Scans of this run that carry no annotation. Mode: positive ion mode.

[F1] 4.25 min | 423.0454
367.129 100
149.071 49
121.076 41
368.132 29
190.062 27
355.157 26
119.059 25
120.045 24
150.076 24
355.118 23
189.099 22
108.047 20
421.176 19
108.034 18
147.070 18
221.081 17
109.078 15
147.850 15
109.049 14
176.110 14
203.072 13
219.066 13

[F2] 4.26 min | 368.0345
160.074 100
174.089 74
146.025 69
189.104 69
217.099 66
336.133 48
147.024 43
131.076 35
158.058 34
146.060 34
148.079 32
134.066 29
148.029 26
172.073 26
208.942 26
146.106 26
188.075 25
109.051 23
115.064 23
130.064 22
142.073 22
133.098 21

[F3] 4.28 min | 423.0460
367.127 100
119.063 70
120.049 64
149.072 62
121.075 51
108.046 45
355.109 41
203.063 40
189.104 40
231.070 40
355.136 40
134.069 31
219.066 30
147.061 29
259.071 29
146.067 28
190.100 28
122.083 27
147.923 27
315.136 27
107.058 27
135.058 26

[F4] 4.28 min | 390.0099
213.101 100
216.876 49
212.867 43
236.177 41
283.065 41
149.024 31
265.077 28
358.334 27
311.975 25
231.063 21
352.855 17

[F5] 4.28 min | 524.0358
147.056 100
425.416 39
175.055 37
260.134 37
395.997 36
128.954 29
207.139 29
390.141 26
174.058 24
204.077 24
363.985 24
298.069 23
388.825 22
390.172 22
299.083 21
349.137 21
242.935 20
241.010 19
134.939 18
431.943 18
277.152 17
322.932 17

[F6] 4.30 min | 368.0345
217.097 100
146.025 92
160.077 73
336.135 62
174.091 49
191.119 38
146.058 30
189.103 29
337.135 23
148.076 20
147.023 19
130.064 17
133.051 16
175.094 16
218.100 16
172.074 15
162.086 13
142.066 13
146.094 12
147.067 12
159.060 12
188.072 12

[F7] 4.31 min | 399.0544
127.088 100
243.100 97
96.085 65
215.101 60
215.063 55
354.153 52
217.080 46
187.113 40
101.096 39
160.029 39
271.098 38
174.062 37
184.084 33
112.078 32
216.070 32
172.093 31
174.179 31
230.099 31
259.094 31
110.056 30
239.896 30
142.107 29

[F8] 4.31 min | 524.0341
147.056 100
260.148 69
157.060 49
100.053 48
141.100 48
374.105 48
443.829 47
385.188 46
132.044 45
155.115 44
217.116 44
457.118 43
347.076 42
412.163 41
197.974 39
504.158 39
175.050 39
292.903 38
228.289 35
428.859 35
139.993 34
232.151 33

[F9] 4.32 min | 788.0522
390.142 100
391.141 40
421.176 11
213.102 8
608.737 7
695.098 7
392.145 6
141.954 6
785.488 6
385.235 6
279.127 6
173.879 6
347.421 6
394.169 5
346.913 5
214.088 5
423.198 5
299.813 5
270.955 5
424.804 4
552.804 4
629.825 4

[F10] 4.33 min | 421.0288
149.065 100
188.053 61
214.077 58
244.116 53
131.122 52
225.052 52
183.052 51
158.928 49
237.082 49
271.082 49
236.076 48
165.030 47
203.063 47
150.029 45
201.086 44
384.235 44
367.120 43
127.081 42
223.077 42
231.158 41
331.221 41
141.000 40

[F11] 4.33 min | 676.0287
421.171 100
278.076 47
422.177 25
204.911 15
279.081 14
413.109 14
280.089 13
494.604 13
635.005 13
437.145 13
420.871 13
599.204 12
277.162 12
365.083 12
424.066 12
527.124 11
202.921 11
405.880 11
473.153 11
559.129 11
591.245 11
613.228 11

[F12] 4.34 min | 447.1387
197.084 100
175.996 96
185.109 85
156.942 77
424.177 77
184.993 75
183.049 72
197.873 72
255.066 72
163.019 70
281.109 70
293.949 68
262.910 66
150.090 64
358.127 64
423.759 58
196.074 57
209.083 53
296.058 51
233.077 49
215.085 47
376.059 42

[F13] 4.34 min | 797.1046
399.189 100
400.193 43
354.171 18
127.087 17
421.165 15
293.144 14
371.183 13
271.093 13
422.171 10
276.121 8
372.309 8
421.178 7
355.177 7
169.097 6
249.975 6
399.257 6
230.133 6
126.091 6
527.115 6
277.169 6
393.711 6
272.110 6

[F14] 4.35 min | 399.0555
243.102 100
127.087 49
141.102 47
215.107 46
271.096 30
112.077 30
215.071 21
229.085 15
169.098 15
276.121 14
149.060 12
228.074 12
244.103 12
248.129 11
230.091 11
354.172 11
184.086 11
293.149 8
272.100 8
128.092 8
98.061 7
187.111 6

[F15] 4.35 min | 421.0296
237.074 100
185.061 81
149.069 69
214.088 62
228.083 60
191.077 58
189.114 57
184.049 55
193.051 53
219.077 50
275.812 50
181.054 50
135.092 49
163.048 49
187.067 47
197.081 47
223.083 47
324.031 47
183.048 46
232.154 46
188.056 45
382.171 45

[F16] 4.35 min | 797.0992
399.192 100
400.194 28
271.093 17
293.151 11
169.098 10
371.196 10
421.173 9
382.165 9
127.086 8
354.168 7
141.104 7
112.078 7
170.098 6
272.100 6
401.199 5
125.078 5
271.132 4
243.101 4
355.184 4
276.119 4
303.998 4
332.327 4

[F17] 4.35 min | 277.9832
172.045 100
228.080 66
193.051 59
219.074 51
200.082 50
206.081 48
106.858 47
116.014 47
152.040 47
199.014 47
113.927 46
144.027 45
185.914 45
223.087 45
275.033 45
162.032 44
175.052 43
214.068 43
255.999 43
269.048 43
111.092 42
195.086 42

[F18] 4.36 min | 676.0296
421.176 100
278.077 75
422.177 40
279.089 23
484.153 18
281.129 17
279.200 15
576.114 14
158.014 13
473.186 13
514.574 13
518.165 13
280.074 13
399.215 12
278.131 12
671.304 12
437.121 12
561.099 12
105.944 11
278.164 11
656.138 11
247.094 11

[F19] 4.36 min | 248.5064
181.062 100
228.069 68
173.059 64
108.902 60
189.887 59
121.990 58
231.048 49
165.033 48
209.063 43
137.009 42
216.009 42
224.745 41
211.071 40
166.008 39
223.000 39
183.084 36
237.025 34
172.081 27
112.897 12
225.740 11
211.149 5

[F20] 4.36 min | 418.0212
237.085 100
141.102 83
278.064 52
177.075 46
228.081 45
235.758 44
271.089 43
213.809 42
189.040 41
227.946 41
134.928 41
214.077 41
249.082 39
277.046 39
366.160 39
113.079 38
124.003 38
185.058 38
210.066 38
243.095 38
293.160 38
127.083 37

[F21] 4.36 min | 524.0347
260.138 100
146.062 63
150.051 63
147.054 62
316.141 61
129.106 56
210.089 55
176.061 48
474.169 48
147.033 47
288.059 45
186.064 44
291.049 44
340.122 44
455.154 44
133.827 43
167.041 43
323.068 43
393.123 43
422.171 43
438.137 43
438.762 43

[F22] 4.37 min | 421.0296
191.070 100
149.066 97
243.108 90
209.096 87
203.069 79
223.074 76
164.068 72
189.076 71
228.083 69
190.065 68
165.043 67
172.060 65
227.078 64
355.165 63
238.114 61
181.057 60
325.089 60
112.080 57
181.028 57
201.050 57
206.095 57
265.090 57

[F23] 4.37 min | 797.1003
399.191 100
243.106 20
400.194 17
127.087 13
293.149 9
354.169 8
271.098 8
169.099 8
371.197 7
382.167 6
276.117 5
112.076 5
215.108 4
128.091 4
141.096 4
305.151 4
421.174 4
355.170 3
139.087 3
248.126 3
331.091 3
276.765 3

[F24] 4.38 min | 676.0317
421.172 100
278.078 53
422.176 36
420.984 12
277.166 12
474.120 11
606.128 11
279.093 10
473.156 10
272.806 10
132.085 10
330.100 10
588.056 9
628.133 9
114.137 9
149.067 9
432.374 9
473.903 9
477.149 9
103.122 9
464.149 8
125.063 8

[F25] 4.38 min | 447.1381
376.045 100
399.189 58
129.124 55
124.072 51
151.011 51
232.030 51
105.069 50
200.085 50
213.056 50
271.106 48
390.098 48
305.092 47
321.086 46
243.094 45
289.077 43
338.070 43
156.086 42
228.078 42
400.155 42
216.006 41
233.214 41
252.745 41

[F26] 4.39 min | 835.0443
437.149 100
438.152 90
318.115 48
237.093 38
402.176 38
695.387 37
436.150 36
487.163 34
435.187 32
243.106 32
439.129 31
469.197 31
528.075 31
435.392 30
447.022 28
435.844 26
515.067 26
591.057 25
399.181 24
473.176 24
393.352 23
455.129 23

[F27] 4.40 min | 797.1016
399.191 100
400.194 26
271.096 10
127.088 9
293.149 9
169.097 9
354.167 9
243.103 8
141.102 8
371.191 4
382.163 4
401.200 4
272.096 3
112.077 3
170.103 3
248.126 3
276.121 3
421.167 3
245.122 2
110.064 2
294.153 2
129.101 2

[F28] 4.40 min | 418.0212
228.078 100
243.098 76
165.032 61
167.053 58
183.044 51
244.112 49
402.798 49
219.071 48
229.077 47
191.081 47
111.094 46
214.076 44
156.041 44
204.068 44
372.134 43
190.063 41
237.082 41
358.138 41
147.024 41
127.058 40
138.021 39
205.078 39

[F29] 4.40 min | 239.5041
191.074 100
181.027 79
199.128 78
162.070 56
212.092 56
175.044 55
172.050 54
200.068 54
150.031 52
200.088 46
169.050 46
205.067 46
182.054 45
173.075 44
96.073 43
186.069 43
163.049 42
229.020 42
106.147 41
181.054 40
151.946 39
216.073 39

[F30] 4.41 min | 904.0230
421.175 100
422.175 28
506.149 12
474.154 9
184.076 9
329.315 8
477.136 8
505.159 8
331.845 7
504.144 7
151.079 7
714.047 7
420.851 7
419.949 7
505.056 7
509.063 6
585.188 6
832.135 6
396.111 6
511.221 6
288.204 6
305.822 6

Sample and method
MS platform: maXis
Preparation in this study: Compounds diluted from 10 mM DMSO stock to 10 µM in methanol; Kinetex C18 column, 7 min water-acetonitrile gradient with 0.1% formic acid; maXis qTOF, positive ESI, data-dependent MS/MS.
Method: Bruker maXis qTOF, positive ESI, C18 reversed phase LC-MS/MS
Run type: standard
Material: natural product library compound MLS001140850
Dataset: NIH Natural Products Library
MassIVE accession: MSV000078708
